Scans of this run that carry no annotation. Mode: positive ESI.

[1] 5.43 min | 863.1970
303.0651 (100)
304.0668 (17)
321.0767 (13)
322.0797 (3)

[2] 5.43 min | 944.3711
487.2289 (4)
664.3118 (100)
665.3160 (37)
666.3198 (13)

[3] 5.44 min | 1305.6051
107.9728 (13)
134.0965 (13)
135.0015 (13)
303.0638 (41)
363.0080 (15)
397.7083 (13)
487.1746 (15)
565.0952 (13)
571.2769 (13)
658.4360 (13)
661.1814 (15)
664.3157 (100)
665.3082 (42)
666.3238 (37)
679.2122 (18)
731.1382 (14)
832.3696 (13)
892.4686 (13)

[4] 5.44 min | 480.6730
105.0153 (32)
105.0344 (100)
106.0437 (36)
107.0511 (28)
141.9998 (34)
171.0811 (37)
190.0498 (29)
194.0630 (37)
194.1217 (27)
210.0883 (35)
220.0725 (32)
252.0968 (28)
255.0389 (28)
282.9948 (27)
338.0385 (31)
341.1412 (33)
351.0979 (29)
373.0581 (38)

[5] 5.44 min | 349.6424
98.0000 (21)
105.0344 (100)
106.0314 (23)
140.9203 (24)
141.9547 (26)
200.0389 (22)
215.0000 (22)
241.0249 (25)
251.0330 (25)
254.0091 (20)
264.0153 (23)
264.9669 (17)
276.0271 (23)
305.0858 (25)
311.0313 (20)
311.1085 (29)
313.2149 (29)
337.0621 (19)

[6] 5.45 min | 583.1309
117.0832 (4)
140.1062 (5)
222.1083 (5)
226.0558 (5)
268.0793 (6)
282.0911 (5)
303.0652 (100)
304.0682 (38)
305.0680 (5)
305.2105 (5)
307.2759 (5)
313.0560 (5)
321.0734 (21)
322.0752 (7)
323.0725 (5)
381.0139 (5)
471.0728 (4)
514.1182 (6)

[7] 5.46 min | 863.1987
303.0645 (100)
304.0688 (16)
321.0727 (16)
322.0798 (3)

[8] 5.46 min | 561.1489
105.0333 (56)
106.0395 (12)
111.8495 (7)
123.1556 (5)
146.8719 (7)
215.2420 (4)
257.8838 (5)
269.1003 (5)
279.1771 (5)
281.0801 (100)
281.1469 (6)
282.0800 (24)
283.0978 (5)
283.1034 (7)
289.0294 (5)
403.1721 (6)
459.0296 (5)
534.1111 (6)

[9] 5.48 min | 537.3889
103.8823 (26)
143.0881 (23)
171.8681 (27)
254.1391 (20)
254.9615 (33)
288.0831 (31)
292.9102 (20)
296.2614 (23)
322.1398 (21)
338.8805 (21)
400.2843 (26)
401.2047 (22)
432.5215 (29)
433.9175 (28)
490.7965 (25)
495.5169 (29)
535.3052 (23)
537.3883 (100)

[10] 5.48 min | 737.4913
156.9105 (77)
203.0367 (66)
263.8859 (75)
294.2061 (100)
302.9480 (71)
329.1577 (77)
335.2557 (80)
454.1902 (84)
471.1813 (79)
486.8098 (68)
569.5559 (77)
576.7317 (96)
579.4785 (68)
646.3928 (73)
674.1096 (96)
688.1444 (79)
695.3367 (88)
725.1481 (75)

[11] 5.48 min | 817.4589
323.1122 (11)
338.2579 (16)
422.1126 (14)
470.7451 (11)
475.2207 (16)
483.9991 (13)
508.4663 (11)
511.1086 (12)
524.1039 (11)
535.0135 (16)
537.3943 (100)
538.3938 (46)
539.3839 (35)
539.4168 (16)
540.4041 (18)
581.8045 (12)
603.8036 (12)
664.3242 (13)

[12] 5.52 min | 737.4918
135.0082 (79)
156.9427 (77)
169.0821 (94)
194.9481 (100)
324.2110 (77)
342.9886 (100)
463.2092 (90)
464.9500 (98)
465.9927 (75)
472.1835 (77)
505.2529 (75)
511.9362 (83)
520.3419 (77)
537.3987 (85)
545.3513 (73)
596.8052 (88)
642.9765 (73)
699.5775 (77)

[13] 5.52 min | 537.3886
149.8512 (79)
189.0849 (52)
205.9937 (54)
223.1149 (75)
259.1285 (81)
286.0762 (54)
351.1047 (73)
355.0277 (60)
393.0141 (63)
397.0530 (87)
402.2214 (54)
403.4157 (62)
434.8793 (38)
440.7094 (71)
455.1275 (100)
504.8548 (56)
531.2858 (38)
535.3259 (63)

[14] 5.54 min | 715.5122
158.9713 (33)
175.1291 (32)
216.9154 (34)
319.0070 (38)
320.7192 (40)
343.1471 (31)
348.8855 (29)
388.9371 (27)
412.8282 (37)
437.1953 (100)
438.1940 (41)
440.9183 (34)
476.1316 (41)
476.2576 (27)
503.0229 (34)
545.2630 (32)
626.7482 (31)
644.6675 (41)

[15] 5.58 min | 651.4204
162.0885 (32)
236.1278 (27)
263.0461 (28)
267.0901 (24)
337.1075 (34)
338.1045 (22)
366.1852 (29)
419.8506 (24)
421.8186 (23)
423.8444 (21)
433.7065 (22)
437.1743 (26)
482.0049 (32)
566.0516 (31)
567.1365 (25)
582.1410 (22)
649.3974 (47)
651.4302 (100)

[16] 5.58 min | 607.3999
134.9253 (22)
165.0616 (20)
222.9994 (17)
256.8944 (26)
260.0045 (19)
287.1584 (21)
294.9339 (18)
329.2483 (18)
337.0951 (18)
370.8196 (18)
391.8203 (18)
439.2116 (20)
444.9111 (23)
448.1200 (18)
461.1692 (23)
527.1479 (22)
605.3359 (18)
607.4045 (100)

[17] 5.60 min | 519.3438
123.1159 (17)
159.0870 (14)
183.0420 (13)
196.9431 (12)
207.9955 (15)
255.1363 (13)
265.1028 (18)
342.9300 (14)
355.0206 (12)
377.4097 (12)
385.2097 (14)
389.8644 (18)
426.2979 (14)
428.8701 (13)
438.2024 (15)
453.3252 (12)
516.3956 (12)
519.3470 (100)

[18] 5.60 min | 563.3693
102.0666 (45)
158.9627 (52)
170.8936 (39)
220.9391 (67)
281.0393 (46)
316.8462 (62)
318.1406 (51)
335.3431 (67)
337.1119 (100)
338.1005 (40)
406.8895 (54)
415.1734 (52)
436.9679 (43)
441.4205 (49)
517.2870 (45)
522.1555 (33)
525.3759 (50)
561.3837 (46)

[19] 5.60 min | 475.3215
124.1538 (10)
187.9428 (8)
201.1156 (19)
225.1622 (10)
273.0064 (21)
285.0810 (16)
301.2045 (7)
301.8197 (2)
318.1122 (11)
364.6858 (13)
372.9225 (15)
395.0532 (12)
410.3253 (12)
421.8672 (11)
473.3265 (9)
475.3250 (100)

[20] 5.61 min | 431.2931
133.0636 (19)
240.9228 (11)
241.9619 (8)
257.1462 (9)
281.0994 (13)
288.1878 (3)
295.9633 (9)
297.8804 (7)
309.2436 (10)
315.0667 (11)
338.8511 (10)
372.1696 (10)
415.4371 (2)
431.2992 (100)

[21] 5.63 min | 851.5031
185.1590 (26)
217.0972 (28)
229.9325 (26)
232.9695 (28)
258.2259 (32)
290.0759 (26)
324.8277 (29)
337.0969 (45)
337.1273 (28)
337.2516 (52)
338.1111 (29)
437.1924 (100)
438.1998 (26)
439.1815 (26)
453.8292 (38)
537.3860 (66)
537.4279 (30)
705.0630 (28)

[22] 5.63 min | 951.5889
305.1096 (28)
338.9643 (21)
376.1344 (21)
401.3756 (32)
437.1974 (100)
437.3066 (21)
438.2055 (43)
439.1899 (26)
439.2191 (22)
479.1025 (20)
491.1751 (21)
537.3848 (20)
538.4054 (33)
539.4031 (23)
583.0381 (24)
600.7941 (19)
648.9904 (20)
733.0056 (23)

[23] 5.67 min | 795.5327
123.9365 (35)
226.9425 (25)
278.2533 (38)
323.1607 (30)
338.0673 (25)
377.9393 (32)
416.2891 (34)
432.9600 (25)
440.1248 (33)
451.1071 (30)
457.1851 (25)
491.3165 (27)
520.1650 (26)
533.1410 (27)
533.9731 (33)
543.0857 (28)
754.3356 (30)
795.5402 (100)

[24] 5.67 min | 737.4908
156.9527 (100)
226.9575 (50)
259.0742 (48)
294.9778 (45)
323.1691 (90)
325.1938 (65)
342.1415 (72)
395.0766 (70)
437.2034 (42)
465.7874 (67)
537.4050 (52)
565.1134 (65)
585.3233 (53)
606.0450 (43)
633.0874 (48)
699.3778 (57)
733.1136 (62)
735.4707 (72)

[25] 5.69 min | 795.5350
131.0780 (21)
135.0128 (25)
140.0708 (18)
206.0564 (18)
261.8589 (18)
328.9189 (18)
336.3018 (17)
370.7420 (18)
472.0449 (18)
520.6777 (22)
537.3841 (25)
541.8290 (18)
551.7886 (23)
637.7074 (22)
750.5242 (18)
761.0624 (20)
762.9029 (17)
795.5383 (100)

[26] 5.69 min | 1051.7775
129.0556 (15)
316.1481 (11)
323.1577 (14)
356.0182 (12)
357.8080 (13)
392.3120 (12)
531.7214 (16)
536.8832 (12)
537.3942 (100)
538.3956 (66)
538.5770 (17)
538.7387 (18)
539.3893 (17)
540.0330 (12)
559.9299 (13)
644.9503 (14)
749.6739 (13)
786.9922 (12)

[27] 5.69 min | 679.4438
219.1577 (71)
280.9888 (77)
315.6564 (82)
324.1678 (64)
362.1317 (55)
377.1462 (79)
385.9556 (100)
390.8468 (61)
471.4872 (79)
478.6971 (66)
487.7623 (64)
505.7538 (57)
512.4359 (70)
537.1323 (68)
537.4045 (57)
540.7917 (71)
543.1455 (62)
676.4564 (88)

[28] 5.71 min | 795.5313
133.0887 (7)
134.9990 (6)
228.9949 (7)
238.7403 (7)
284.8590 (7)
320.8690 (7)
429.1871 (8)
441.2571 (6)
457.0148 (7)
461.7285 (7)
538.4027 (7)
564.2904 (7)
618.3214 (7)
619.0640 (6)
640.0421 (7)
661.4620 (7)
679.3848 (7)
795.5421 (100)

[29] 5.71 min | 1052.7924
277.2582 (11)
463.2265 (13)
476.9747 (10)
482.2137 (13)
494.8343 (13)
520.8052 (11)
528.0110 (11)
537.3943 (100)
537.4490 (12)
538.4012 (28)
539.4162 (19)
540.3887 (14)
546.8087 (10)
664.7677 (12)
668.9153 (14)
699.9094 (14)
829.6661 (11)
907.4296 (11)

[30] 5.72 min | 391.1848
134.9620 (56)
149.0289 (100)
183.9909 (44)
186.9182 (54)
207.9925 (34)
212.9007 (26)
226.2534 (26)
235.1070 (53)
242.8603 (38)
251.1241 (21)
256.8972 (39)
258.8980 (22)
269.9302 (46)
311.1221 (20)
313.2074 (56)
342.0826 (48)
375.2280 (27)
389.2473 (43)

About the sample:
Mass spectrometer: maXis
Method: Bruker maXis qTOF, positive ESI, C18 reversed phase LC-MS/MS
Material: natural product library compound MLS001140964
Run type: standard
Study: NIH Natural Products Library
